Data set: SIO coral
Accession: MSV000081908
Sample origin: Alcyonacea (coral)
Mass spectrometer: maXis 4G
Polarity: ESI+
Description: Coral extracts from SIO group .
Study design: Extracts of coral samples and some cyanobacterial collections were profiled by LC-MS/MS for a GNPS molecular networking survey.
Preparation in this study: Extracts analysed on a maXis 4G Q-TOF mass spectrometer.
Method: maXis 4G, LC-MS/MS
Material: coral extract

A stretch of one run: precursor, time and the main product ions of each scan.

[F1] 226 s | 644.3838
m/z       I
95.0843   50
109.1009  49
145.0478  64
147.0307  54
163.0591  138
182.0329  48
193.1965  40
211.2055  290
212.2062  60
217.0473  40
228.0521  52
229.2171  50
238.1784  59
239.1810  44
252.1276  105
261.1317  128
262.1371  46
285.2408  462
286.2455  67
293.0540  137
303.2523  999
304.2527  180
311.0620  109
333.1563  134
333.6551  64
334.1649  46
342.1740  47
359.2188  53
377.2065  362
378.2073  209
379.2607  104
455.1055  41
465.3038  87
487.2910  90
565.3040  60
565.8066  41

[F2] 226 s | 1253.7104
m/z       I
145.0492  56
163.0597  127
211.2050  223
212.2074  50
285.2414  568
286.2463  144
303.2525  999
304.2539  230
325.1125  95
447.2959  36
465.3038  328
466.3095  114
487.1646  39
609.3486  32
627.3589  167
628.3574  36
789.4099  52

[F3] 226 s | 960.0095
m/z       I
285.2448  45
303.2533  50
333.1588  244
333.6583  91
334.1525  61
342.1638  39
484.2782  83
484.7822  69
562.2988  57
565.3046  245
565.6046  66
565.8085  194
566.3166  85
646.2406  55
646.3347  999
646.8344  428
647.2709  58
647.3318  180
647.8351  188
648.3211  47
649.3381  63
650.3398  61
665.3767  51
960.0097  155

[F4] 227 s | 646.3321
m/z       I
127.0408  41
145.0490  66
163.0586  159
211.2048  367
212.2092  83
237.0621  35
252.1296  81
261.1364  135
285.2422  451
286.2475  92
287.2485  54
293.0522  43
303.2526  999
304.2554  141
325.1119  64
333.1558  634
333.6566  254
334.1596  45
342.1652  100
342.6667  32
378.2043  32
465.3045  51
484.2818  49
484.7855  35
487.2851  172
488.2940  33
643.2681  30
644.3197  31
646.3307  276

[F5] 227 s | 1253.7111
m/z       I
145.0482  51
163.0598  160
193.1968  30
211.2045  254
212.2074  36
285.2418  703
286.2465  112
303.2527  999
304.2557  157
305.2577  47
325.1125  71
447.2918  39
465.3048  367
466.3085  122
627.3553  129
628.3658  39
649.3359  41
789.4075  37

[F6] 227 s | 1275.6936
m/z       I
303.2514  79
565.3042  36
644.3860  31
645.3853  31
646.3309  77
646.8349  55
649.3405  999
650.3431  405
651.3447  110
960.0210  35

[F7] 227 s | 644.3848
m/z       I
95.0861   40
97.0285   44
98.0419   31
109.1002  33
123.1170  62
145.0482  30
147.0296  60
156.0359  46
163.0609  85
191.0257  31
199.0305  35
211.2046  143
228.0583  78
229.2169  35
237.0638  60
252.1287  102
261.1334  72
285.2429  354
286.2433  105
293.0516  61
303.2520  999
304.2564  203
305.2585  39
311.0649  59
325.1111  148
333.1588  173
333.6592  61
377.2044  115
378.2091  53
455.1120  31
565.3048  35

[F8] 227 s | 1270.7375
m/z       I
145.0544  44
163.0598  153
211.2050  136
285.2403  258
286.2454  59
303.2518  356
304.2560  101
447.3019  44
465.2985  42
466.3268  49
469.1931  52
484.2765  63
565.3041  53
565.8063  37
624.4288  49
642.2718  44
643.3132  44
644.3833  203
645.3260  34
645.3942  53
646.2485  71
646.3329  299
646.8325  128
647.3354  63
649.2076  70
649.3412  999
650.3430  195
710.3271  41
959.5300  60
960.0050  59
961.4995  44

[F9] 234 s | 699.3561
m/z       I
96.0408   18
135.1228  15
156.0360  23
183.1131  12
185.0410  18
187.1485  14
196.1079  32
197.1300  17
261.2183  26
277.1380  35
285.2259  21
293.0590  19
310.1807  17
311.0575  13
335.2032  19
347.0969  34
347.1586  15
353.2208  18
353.2679  21
354.2681  13
358.1582  35
358.6699  25
359.1641  16
369.1726  18
537.3018  224
538.3074  78
539.3201  20
614.7717  20
678.2841  16
694.9550  14
696.3438  29
696.8552  68
697.3463  27
699.3559  999

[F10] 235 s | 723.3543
m/z       I
131.0874  68
187.0130  68
236.1703  64
285.2198  53
303.2289  51
347.0935  80
379.2866  51
468.2225  66
471.1729  46
495.7106  79
550.4849  79
561.3026  190
562.3058  113
563.3158  55
566.2866  80
720.3485  49
720.5034  64
723.3553  999

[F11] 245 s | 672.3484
m/z       I
109.0993  66
121.0990  87
123.1206  65
135.1171  93
145.0496  51
149.1246  65
163.0602  119
219.2101  245
220.2177  112
237.0635  72
237.2209  544
238.2242  49
265.1106  70
265.1357  157
311.2551  200
312.2632  77
325.1147  49
329.2670  999
330.2700  130
331.2734  121
337.1545  52
346.1632  679
346.6649  233
347.1662  131
347.6607  52
491.3189  80
492.3345  49
508.7329  63
513.2998  255
513.3745  61
514.3083  105
582.2242  59
583.2464  63
593.2357  56
653.3826  59
672.3522  234

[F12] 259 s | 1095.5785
m/z       I
97.1153   35
109.0287  62
123.1169  47
127.0391  31
127.0582  40
128.0488  32
184.0645  37
191.0010  63
197.0083  31
209.0112  40
239.2375  231
240.2402  65
257.2473  40
313.2697  48
314.2764  43
355.2801  40
539.1807  32
539.2871  999
540.2094  37
540.2908  289
541.2922  104
542.2872  40
595.2413  48
